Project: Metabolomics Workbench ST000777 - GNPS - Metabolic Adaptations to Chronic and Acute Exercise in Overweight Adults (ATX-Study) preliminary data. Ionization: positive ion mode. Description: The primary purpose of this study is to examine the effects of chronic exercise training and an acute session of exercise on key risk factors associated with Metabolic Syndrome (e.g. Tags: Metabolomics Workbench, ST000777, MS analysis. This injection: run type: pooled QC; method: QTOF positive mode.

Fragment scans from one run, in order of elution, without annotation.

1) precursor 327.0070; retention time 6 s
(327.0061,100)
(174.9916,69)
(251.0047,66)
(98.9840,46)
(98.9930,16)
(88.1139,4)
(88.1053,2)

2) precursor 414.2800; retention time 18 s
(88.1086,100)
(353.9305,8)
(102.1221,6)
(353.9980,3)
(285.1189,3)
(88.0721,2)
(232.9064,1)

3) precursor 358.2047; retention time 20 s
(341.0776,100)
(341.1686,34)
(323.1357,14)
(341.1428,10)
(133.0845,5)
(196.8610,2)
(152.0566,2)
(228.0852,1)

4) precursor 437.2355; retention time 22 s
(437.2402,100)
(354.9711,79)
(339.0022,72)
(114.8933,36)
(256.9939,34)
(355.0623,32)
(294.8753,31)
(377.1060,30)
(116.8905,20)
(166.9494,20)
(112.8952,19)
(377.0416,18)
(210.8764,18)
(354.9937,17)
(308.8522,16)
(238.9179,14)
(190.9963,13)
(338.9507,11)
(136.9385,11)
(278.8914,10)
(278.9055,10)
(112.9035,6)

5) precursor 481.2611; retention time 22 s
(136.9400,100)
(316.9213,78)
(218.9442,70)
(300.9476,68)
(234.9177,21)
(382.9496,16)
(398.9216,13)
(284.9738,9)
(202.9709,7)
(120.9651,2)
(383.0131,2)
(421.0032,1)
(112.8948,1)

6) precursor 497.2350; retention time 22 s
(316.9207,100)
(136.9399,98)
(218.9429,63)
(234.9161,45)
(497.2328,32)
(398.9236,31)
(300.9462,29)
(332.8967,20)
(414.8980,8)
(399.0099,2)
(202.9713,2)

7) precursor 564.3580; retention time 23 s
(564.3517,100)
(136.9405,76)
(301.9483,73)
(465.9446,58)
(218.9435,51)
(234.9105,36)
(481.9413,31)
(399.9293,30)
(466.7859,28)
(300.9510,24)
(504.0778,21)
(219.9474,21)
(112.8974,20)
(294.8779,18)
(137.9439,18)
(202.9662,17)
(300.9384,16)
(296.0611,12)
(270.8362,12)
(300.9712,8)
(292.8701,8)
(114.8887,8)
(466.9704,5)
(383.9520,5)

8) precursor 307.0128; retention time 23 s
(307.0103,100)
(166.9558,22)
(136.9356,3)

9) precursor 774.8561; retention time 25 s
(496.9001,100)
(316.9213,90)
(676.8863,58)
(388.1631,51)
(234.9129,49)
(218.9414,47)
(578.9223,46)
(300.9516,44)
(398.9245,38)
(594.8600,31)
(594.8772,16)
(399.2544,13)
(136.9373,8)

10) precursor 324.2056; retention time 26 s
(324.2064,100)
(280.1451,38)
(236.0837,12)
(104.9934,3)
(88.1139,2)

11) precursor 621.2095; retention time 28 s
(621.2092,100)
(425.1309,73)
(539.0352,30)
(441.0326,16)
(523.0253,7)
(523.1157,7)
(283.0574,7)
(426.1371,7)
(560.8998,5)
(577.2105,3)

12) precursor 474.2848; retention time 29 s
(474.2871,100)
(88.1127,29)
(414.2072,8)
(376.2720,2)
(88.0783,1)

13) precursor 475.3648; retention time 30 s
(475.3644,100)
(376.2599,60)
(88.1133,6)
(100.1127,5)
(302.1884,2)
(292.2046,2)
(89.1173,2)
(293.1847,1)
(209.1253,1)

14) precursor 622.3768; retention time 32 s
(622.3763,100)
(219.1758,95)
(203.1432,10)
(426.1519,2)

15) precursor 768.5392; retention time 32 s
(376.2601,100)
(393.2872,56)
(768.5375,16)
(751.5123,11)

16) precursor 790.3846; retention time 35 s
(414.2145,100)
(415.2189,84)
(387.1812,16)
(404.2085,12)
(790.3753,3)

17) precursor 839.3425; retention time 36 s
(453.1683,100)
(463.3619,72)
(464.3674,55)
(425.1375,32)
(839.3403,24)
(88.1122,2)
(464.3118,2)
(376.2588,2)
(779.0742,1)
(451.7452,1)

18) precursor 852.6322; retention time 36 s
(477.3787,100)
(852.6249,23)
(437.1938,10)
(438.2044,8)
(476.3630,5)
(475.3688,5)
(102.1291,3)
(438.1836,2)
(376.2566,1)
(476.3839,1)
(477.3233,1)

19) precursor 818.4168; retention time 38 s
(415.2131,100)
(432.2384,73)
(818.4114,32)
(387.1717,27)
(119.0883,23)
(404.1890,5)
(281.1387,2)

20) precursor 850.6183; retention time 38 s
(475.3650,100)
(850.6160,25)
(376.2614,18)
(790.4690,8)
(414.2112,2)
(415.2085,2)
(474.2169,1)
(475.2380,1)
(475.4099,1)

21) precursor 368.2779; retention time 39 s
(368.2758,100)
(278.0211,20)
(236.0275,14)
(278.0048,14)
(164.9601,7)
(85.0306,5)
(100.1149,2)

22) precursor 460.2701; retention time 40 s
(460.2702,100)
(415.2088,50)
(119.0877,26)
(135.0807,11)
(281.1393,7)
(133.0666,4)
(129.0580,3)
(443.2025,3)
(295.1230,3)
(107.0882,1)
(91.0522,1)

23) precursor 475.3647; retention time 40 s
(475.3639,100)
(376.2625,63)
(100.1148,5)
(415.2009,4)
(302.1872,3)
(59.0661,2)
(293.1891,2)
(119.0876,1)
(416.1991,1)
(209.1273,1)
(60.0595,1)
(416.2284,1)
(302.1732,1)

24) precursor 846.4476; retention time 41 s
(415.2137,100)
(432.2384,40)
(846.4469,39)
(119.0872,8)
(281.1412,6)
(117.0729,5)
(295.1115,3)

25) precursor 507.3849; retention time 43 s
(447.1735,100)
(132.1413,91)
(223.1397,71)
(490.3457,70)
(425.1473,33)
(102.1265,32)
(88.1151,15)

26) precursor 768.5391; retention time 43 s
(376.2603,100)
(393.2881,56)
(768.5328,19)
(751.5040,9)
(453.1672,8)
(454.1743,7)
(751.4812,4)
(751.5280,4)
(354.2297,3)
(708.2164,2)
(454.1613,1)
(393.3134,1)

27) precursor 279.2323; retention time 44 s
(98.9769,100)
(159.0335,73)
(158.9973,46)
(219.0894,21)
(149.0247,13)
(201.0496,11)
(219.0533,10)
(219.0234,4)
(54.9894,3)
(279.2357,3)
(205.0906,2)
(218.9855,2)
(177.0101,2)
(96.9983,2)
(173.0501,1)
(157.0579,1)
(121.0286,1)
(159.0697,1)

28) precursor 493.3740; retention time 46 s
(493.3757,100)
(102.1282,21)
(364.1790,4)
(88.1140,3)
(392.2490,3)
(475.2800,2)
(476.3089,2)
(433.1396,1)
(420.2389,1)
(60.0829,1)

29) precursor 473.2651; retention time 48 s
(473.2703,100)
(59.0653,11)
(323.9504,5)
(390.9684,3)

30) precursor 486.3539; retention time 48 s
(100.1127,100)
(331.1359,26)
(433.3615,22)
(387.1807,21)
(105.0691,16)
(451.3544,15)
(441.1931,15)
(426.0340,15)
(415.3634,15)
(88.1101,13)
(83.0845,13)
(426.0885,12)
